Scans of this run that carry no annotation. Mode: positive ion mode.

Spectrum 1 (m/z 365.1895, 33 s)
151.072: 999; 153.088: 245; 165.088: 50; 183.099: 587; 195.099: 102; 227.125: 72

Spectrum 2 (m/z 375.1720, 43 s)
69.969: 83; 153.054: 43; 161.054: 192; 193.081: 42; 205.081: 999; 237.107: 128; 249.107: 358; 335.166: 45
375.175: 85

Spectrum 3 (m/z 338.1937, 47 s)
184.169: 999; 185.172: 71; 226.951: 45; 240.966: 129; 338.194: 209

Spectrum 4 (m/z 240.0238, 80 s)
142.050: 50; 153.091: 139; 157.049: 106; 163.086: 46; 181.085: 84; 196.034: 80; 198.112: 999; 199.096: 189
199.115: 185; 240.024: 80

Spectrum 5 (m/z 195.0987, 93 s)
69.045: 42; 113.963: 45; 136.039: 101; 149.059: 48; 165.088: 999; 177.054: 109; 178.048: 42

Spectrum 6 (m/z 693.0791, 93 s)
357.037: 999; 358.039: 143; 359.034: 874; 495.019: 44

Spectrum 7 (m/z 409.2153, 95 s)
74.096: 93; 151.072: 999; 152.076: 47; 165.088: 240; 183.099: 46; 195.099: 376; 197.115: 85; 227.125: 330

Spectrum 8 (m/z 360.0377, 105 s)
116.107: 202; 123.117: 61; 216.123: 27; 257.089: 81; 360.037: 999

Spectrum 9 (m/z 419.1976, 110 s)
161.054: 59; 182.018: 63; 205.081: 715; 237.106: 173; 249.106: 999; 250.109: 66; 419.200: 157

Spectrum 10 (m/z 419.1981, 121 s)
161.054: 77; 205.081: 617; 237.107: 158; 249.107: 999; 250.109: 63; 419.199: 159

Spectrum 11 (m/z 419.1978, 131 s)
161.054: 62; 205.080: 624; 237.107: 176; 249.107: 999; 250.110: 58; 419.198: 178

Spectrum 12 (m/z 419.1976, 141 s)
161.054: 65; 205.081: 330; 237.107: 102; 249.107: 999; 250.110: 69; 419.199: 140

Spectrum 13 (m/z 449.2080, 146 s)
161.054: 51; 173.054: 274; 205.080: 834; 206.083: 45; 217.080: 71; 237.107: 250; 249.107: 588; 387.171: 999
388.174: 92; 419.198: 277

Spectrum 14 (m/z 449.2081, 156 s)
161.054: 120; 173.054: 113; 205.080: 269; 217.080: 173; 237.107: 105; 249.107: 999; 250.109: 59; 279.117: 74
387.171: 515; 419.198: 205

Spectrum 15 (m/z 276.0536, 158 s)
151.072: 106; 174.004: 128; 201.999: 113; 231.065: 179; 235.027: 90; 253.038: 999; 257.081: 105; 259.059: 180
271.048: 759; 276.054: 133

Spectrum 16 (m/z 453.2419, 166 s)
151.072: 642; 163.072: 119; 165.088: 535; 195.099: 999; 196.102: 45; 197.114: 50; 227.125: 253; 271.151: 71
413.264: 71

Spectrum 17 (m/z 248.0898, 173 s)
120.081: 52; 161.059: 171; 162.091: 25; 166.086: 32; 189.054: 60; 206.081: 182; 207.065: 459; 207.099: 45
208.068: 24; 248.091: 999

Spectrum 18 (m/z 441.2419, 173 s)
151.072: 283; 153.088: 537; 165.088: 721; 181.083: 114; 183.099: 457; 195.099: 999; 215.125: 48; 227.125: 240
345.163: 241; 409.215: 53

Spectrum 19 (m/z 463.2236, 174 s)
205.080: 213; 237.107: 122; 249.106: 999; 250.109: 55; 463.224: 221

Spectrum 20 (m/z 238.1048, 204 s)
191.070: 179; 192.073: 250; 193.075: 999; 194.078: 118; 198.112: 214; 219.091: 106; 221.080: 90; 238.104: 367

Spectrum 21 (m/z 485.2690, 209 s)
151.072: 78; 165.088: 467; 195.099: 999; 196.102: 55; 227.125: 278; 243.065: 219

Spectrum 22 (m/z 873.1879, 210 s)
291.053: 496; 309.064: 999; 327.074: 143; 335.043: 415; 353.053: 335; 489.121: 174; 533.111: 228; 551.122: 703
595.111: 830; 596.114: 154

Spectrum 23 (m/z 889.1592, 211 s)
290.023: 857; 291.026: 206; 504.086: 200; 505.092: 207; 523.103: 448; 531.072: 455; 536.076: 435; 537.078: 215
549.083: 999; 550.086: 204

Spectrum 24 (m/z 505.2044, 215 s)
151.072: 426; 183.099: 100; 255.065: 167; 267.170: 239; 273.075: 999; 274.079: 90; 295.164: 262; 411.140: 129
455.166: 156; 473.177: 153

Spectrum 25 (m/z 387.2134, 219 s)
139.073: 94; 163.036: 27; 229.156: 55; 247.131: 16; 247.166: 358; 248.170: 33; 346.061: 37; 355.081: 17
369.166: 77; 387.217: 999

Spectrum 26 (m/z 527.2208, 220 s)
163.072: 25; 165.088: 30; 195.099: 42; 205.068: 26; 363.152: 29; 416.152: 196; 417.154: 19; 499.226: 59
509.209: 37; 527.220: 999

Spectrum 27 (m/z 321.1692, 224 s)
121.101: 346; 123.044: 562; 140.070: 494; 163.111: 999; 181.122: 588; 257.153: 348; 267.137: 646; 285.148: 826
303.158: 897; 321.166: 879

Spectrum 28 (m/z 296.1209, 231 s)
193.049: 229; 203.106: 477; 217.085: 441; 231.101: 345; 241.085: 800; 242.089: 243; 259.096: 999; 260.100: 297
277.106: 602; 278.110: 190

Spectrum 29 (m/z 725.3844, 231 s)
247.166: 174; 387.214: 72; 405.224: 999; 406.227: 127

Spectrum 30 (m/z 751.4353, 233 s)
247.166: 233; 387.213: 999; 388.216: 132

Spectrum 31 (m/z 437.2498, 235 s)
74.096: 11; 291.170: 14; 317.172: 62; 319.187: 9; 357.203: 12; 401.192: 92; 402.195: 13; 419.200: 206
420.204: 34; 437.253: 999

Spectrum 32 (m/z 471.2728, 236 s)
71.085: 453; 95.085: 741; 145.101: 349; 165.163: 220; 215.179: 493; 257.080: 284; 417.242: 215; 435.253: 257
453.263: 671; 471.277: 999

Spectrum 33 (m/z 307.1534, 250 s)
81.070: 356; 123.044: 526; 149.096: 489; 193.086: 328; 211.111: 329; 229.122: 416; 243.138: 500; 271.132: 545
289.143: 999; 307.152: 900

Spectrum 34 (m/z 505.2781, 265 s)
81.070: 241; 111.080: 224; 123.080: 266; 123.117: 269; 135.080: 214; 149.096: 628; 167.070: 999; 451.247: 270
469.256: 377; 487.267: 241

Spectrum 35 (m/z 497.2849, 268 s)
89.060: 10; 109.101: 12; 199.133: 200; 259.060: 16; 427.208: 48; 439.245: 15; 456.054: 69; 457.051: 15
479.217: 21; 497.289: 999

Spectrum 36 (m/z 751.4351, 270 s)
247.166: 335; 387.213: 999; 388.217: 132

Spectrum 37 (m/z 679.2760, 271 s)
161.096: 47; 179.106: 167; 237.079: 272; 255.090: 143; 319.153: 89; 359.116: 394; 377.126: 999; 378.130: 97
400.142: 106; 679.276: 593

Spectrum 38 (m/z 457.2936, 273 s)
71.049: 923; 81.070: 719; 95.085: 633; 111.080: 575; 121.101: 537; 161.096: 760; 189.091: 526; 281.153: 623
299.164: 999; 439.285: 540

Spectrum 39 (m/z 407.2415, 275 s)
109.101: 677; 119.085: 357; 123.044: 427; 141.054: 279; 147.117: 311; 189.163: 472; 311.200: 408; 329.210: 887
389.234: 342; 407.246: 999

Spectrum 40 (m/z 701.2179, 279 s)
163.036: 81; 243.135: 184; 309.000: 103; 341.026: 101; 383.182: 999; 384.185: 135

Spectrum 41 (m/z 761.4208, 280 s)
247.166: 235; 383.182: 170; 401.229: 999; 402.233: 146

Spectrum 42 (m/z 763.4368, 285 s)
247.166: 333; 279.126: 131; 297.137: 52; 401.229: 999; 402.232: 165; 419.173: 118

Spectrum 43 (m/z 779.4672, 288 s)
247.166: 358; 401.229: 999; 402.232: 159

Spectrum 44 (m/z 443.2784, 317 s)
121.065: 145; 227.143: 129; 311.200: 271; 329.211: 122; 389.246: 182; 407.257: 999; 408.260: 182; 425.267: 959
426.270: 157; 443.282: 541

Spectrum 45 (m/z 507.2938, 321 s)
57.070: 111; 69.070: 637; 81.070: 105; 83.085: 231; 95.085: 117; 123.117: 122; 453.262: 122; 471.272: 166
489.282: 441; 507.297: 999

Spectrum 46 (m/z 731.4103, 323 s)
163.036: 148; 229.156: 174; 245.151: 265; 369.203: 627; 370.206: 82; 385.197: 999; 386.201: 132

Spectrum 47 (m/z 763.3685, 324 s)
261.115: 98; 279.126: 813; 280.129: 79; 297.137: 300; 302.142: 88; 401.162: 428; 419.173: 999; 420.176: 149
442.189: 150; 763.369: 558

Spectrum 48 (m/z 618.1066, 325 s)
296.055: 246; 301.016: 916; 342.042: 225; 360.053: 225; 549.105: 254; 554.088: 144; 582.084: 999; 583.086: 168
600.095: 873; 601.098: 144

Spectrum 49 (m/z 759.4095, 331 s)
177.052: 112; 243.135: 50; 371.218: 122; 385.197: 55; 397.197: 999; 398.201: 154; 411.213: 78; 537.302: 45

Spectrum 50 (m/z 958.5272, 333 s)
582.303: 115; 610.297: 999; 611.300: 190

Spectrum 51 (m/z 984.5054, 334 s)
582.304: 114; 610.297: 999; 611.301: 158

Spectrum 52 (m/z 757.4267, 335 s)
177.052: 182; 229.156: 54; 243.135: 142; 383.218: 175; 397.198: 999; 398.201: 147

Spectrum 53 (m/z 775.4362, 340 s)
177.052: 148; 245.151: 198; 399.213: 999; 400.217: 149

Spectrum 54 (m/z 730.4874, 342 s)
60.045: 567; 280.263: 137; 298.273: 150; 316.284: 999; 317.287: 117; 383.218: 58

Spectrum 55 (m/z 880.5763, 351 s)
282.278: 160; 300.289: 190; 318.299: 999; 319.303: 97

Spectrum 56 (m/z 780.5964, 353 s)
60.045: 415; 282.279: 120; 300.289: 152; 318.299: 999; 319.303: 127

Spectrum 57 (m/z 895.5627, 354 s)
282.279: 58; 288.086: 20; 300.289: 63; 301.294: 25; 318.300: 338; 319.303: 139; 320.305: 27; 754.481: 21
867.564: 38; 895.560: 999

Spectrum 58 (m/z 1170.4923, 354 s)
282.279: 188; 300.289: 211; 318.299: 999; 319.303: 156

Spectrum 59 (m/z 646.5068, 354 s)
60.045: 458; 279.231: 61; 280.263: 80; 282.279: 147; 300.289: 177; 311.203: 64; 318.300: 999; 319.303: 101
329.214: 62

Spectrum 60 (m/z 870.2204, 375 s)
191.070: 231; 243.065: 316; 255.064: 176; 257.044: 673; 273.075: 999; 275.055: 313; 473.122: 168; 489.117: 170
527.096: 205; 545.107: 930

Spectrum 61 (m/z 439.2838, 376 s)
59.049: 579; 69.070: 323; 81.070: 425; 95.085: 492; 107.085: 324; 123.117: 312; 137.132: 374; 161.107: 330
421.273: 505; 439.281: 999

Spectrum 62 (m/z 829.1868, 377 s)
280.096: 220; 308.091: 999; 324.086: 214; 334.070: 371; 352.081: 245; 370.091: 599; 458.085: 268; 460.102: 136
486.080: 217; 793.163: 126

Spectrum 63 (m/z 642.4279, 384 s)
60.081: 130; 127.032: 262; 185.098: 76; 186.106: 543; 230.095: 999; 231.098: 51; 598.438: 52

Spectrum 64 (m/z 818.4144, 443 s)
362.104: 46; 419.174: 999; 420.178: 130; 577.283: 81; 621.309: 168; 622.312: 46

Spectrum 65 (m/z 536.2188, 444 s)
278.134: 59; 408.124: 220; 410.140: 538; 411.143: 74; 454.166: 999; 455.169: 155; 472.178: 77; 495.196: 344
495.269: 60; 496.197: 70

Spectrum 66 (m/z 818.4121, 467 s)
419.175: 999; 420.179: 129; 577.284: 97; 621.309: 199; 622.312: 47

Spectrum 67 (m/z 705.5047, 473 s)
88.074: 377; 102.053: 136; 184.060: 201; 318.299: 168; 344.185: 999; 344.315: 440; 345.188: 123; 362.195: 175
568.434: 285; 705.508: 452

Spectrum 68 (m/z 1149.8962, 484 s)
102.091: 60; 311.293: 218; 328.320: 62; 368.351: 438; 369.354: 48; 468.439: 999; 469.443: 144

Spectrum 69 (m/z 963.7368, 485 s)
100.112: 280; 200.164: 162; 210.148: 999; 211.152: 56; 228.159: 456; 328.211: 137; 455.310: 51; 555.362: 97
682.461: 204; 683.464: 41

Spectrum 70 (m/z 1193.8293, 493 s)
100.112: 253; 200.164: 149; 210.148: 999; 211.152: 49; 228.159: 424; 328.211: 136; 455.310: 52; 555.362: 100
682.460: 353; 683.463: 54

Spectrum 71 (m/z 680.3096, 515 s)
412.156: 343; 421.141: 136; 438.144: 222; 440.188: 118; 465.131: 999; 466.134: 126; 609.260: 880; 610.263: 195
637.292: 262; 680.303: 398

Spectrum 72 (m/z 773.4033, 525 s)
86.096: 40; 184.073: 482; 351.085: 68; 379.080: 999; 380.084: 132

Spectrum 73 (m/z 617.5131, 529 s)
67.054: 567; 69.070: 377; 81.070: 793; 95.085: 816; 109.101: 485; 121.101: 417; 261.221: 415; 335.257: 413
339.289: 589; 617.517: 999

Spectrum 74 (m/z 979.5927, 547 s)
306.278: 44; 347.094: 20; 537.302: 323; 538.305: 46; 699.353: 420; 700.357: 74; 817.540: 50; 979.593: 999

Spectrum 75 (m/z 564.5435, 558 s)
98.060: 38; 125.096: 38; 182.154: 839; 183.157: 51; 366.372: 66; 564.545: 999

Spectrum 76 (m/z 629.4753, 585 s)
67.054: 614; 81.070: 999; 93.070: 510; 95.085: 824; 109.101: 615; 125.096: 531; 277.215: 528; 293.212: 508
611.465: 527; 629.480: 926

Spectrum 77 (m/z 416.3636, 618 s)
150.067: 260; 151.075: 999; 152.082: 109; 164.083: 46; 177.091: 46; 191.106: 300; 416.364: 856

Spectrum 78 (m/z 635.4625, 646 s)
163.036: 94; 277.216: 16; 495.416: 374; 496.419: 64; 635.462: 999

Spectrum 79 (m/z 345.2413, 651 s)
95.049: 802; 109.101: 999; 121.101: 285; 123.044: 880; 135.117: 333; 155.070: 579; 189.163: 321; 191.179: 298
295.205: 340; 345.245: 524

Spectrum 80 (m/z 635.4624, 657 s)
57.070: 14; 163.036: 87; 327.077: 18; 383.138: 14; 467.236: 17; 495.416: 340; 496.419: 55; 523.295: 47
579.357: 18; 635.461: 999

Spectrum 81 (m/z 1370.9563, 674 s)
383.139: 140; 439.202: 455; 495.264: 999; 496.268: 286; 551.327: 502; 552.331: 159; 607.389: 386; 608.393: 147
663.451: 634; 664.455: 256

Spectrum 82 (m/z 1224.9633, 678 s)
282.278: 200; 306.278: 999; 307.283: 86; 324.289: 370; 383.139: 123; 439.202: 287; 495.264: 569; 551.327: 300
607.389: 299; 663.451: 247

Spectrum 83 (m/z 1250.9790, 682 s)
306.278: 999; 308.294: 430; 324.289: 345; 326.304: 160; 383.139: 195; 439.202: 405; 495.264: 654; 551.327: 301
607.389: 291; 663.451: 231

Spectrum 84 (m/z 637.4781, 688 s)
163.036: 83; 497.432: 306; 498.435: 56; 637.478: 999

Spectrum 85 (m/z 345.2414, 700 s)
95.049: 978; 109.101: 999; 123.044: 932; 135.117: 388; 155.070: 693; 189.163: 414; 191.179: 421; 295.205: 487
327.231: 339; 345.245: 619

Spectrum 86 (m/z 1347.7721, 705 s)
163.024: 72; 236.089: 87; 412.156: 110; 484.214: 96; 609.299: 73; 825.449: 116; 896.496: 74; 919.485: 106
935.481: 92; 1347.770: 999

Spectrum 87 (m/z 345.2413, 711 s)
95.049: 944; 109.101: 999; 121.101: 381; 123.044: 997; 135.117: 423; 155.070: 720; 189.163: 489; 191.179: 467
295.205: 527; 345.245: 772

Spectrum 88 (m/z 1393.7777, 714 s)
412.156: 209; 450.260: 197; 484.213: 260; 502.224: 157; 525.240: 117; 839.425: 146; 841.440: 84; 912.490: 90
942.501: 82; 1393.777: 999

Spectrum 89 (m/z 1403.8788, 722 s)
347.094: 51; 509.146: 57; 519.291: 39; 521.307: 35; 567.187: 56; 843.394: 94; 845.409: 191; 1123.634: 187
1124.638: 43; 1403.880: 999

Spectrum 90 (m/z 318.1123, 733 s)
60.045: 151; 244.859: 269; 254.844: 303; 271.858: 122; 272.080: 999; 272.854: 708; 277.859: 119; 290.090: 300
295.096: 369; 295.870: 285

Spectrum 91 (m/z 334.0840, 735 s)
158.974: 84; 176.984: 49; 252.030: 72; 270.042: 555; 288.052: 641; 293.058: 999; 294.040: 66; 294.064: 48
311.068: 253; 334.084: 417

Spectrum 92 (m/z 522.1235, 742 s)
333.150: 236; 335.166: 999; 336.169: 103; 375.755: 80; 376.193: 134; 431.743: 59; 453.730: 252; 481.095: 158
499.109: 152; 522.123: 120

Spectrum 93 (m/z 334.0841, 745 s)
158.973: 86; 225.020: 57; 252.031: 70; 270.042: 625; 288.052: 693; 289.060: 43; 293.058: 999; 294.037: 149
311.068: 259; 334.084: 254

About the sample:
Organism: Alternaria
Acquired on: Q Exactive
Material: fungal culture extract
Extract: ethyl acetate
Method: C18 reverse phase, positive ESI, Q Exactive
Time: 3 weeks
Dataset: Chemical and Genetic Fungal Diversity
Tags: LCMS, ALTERNARIA
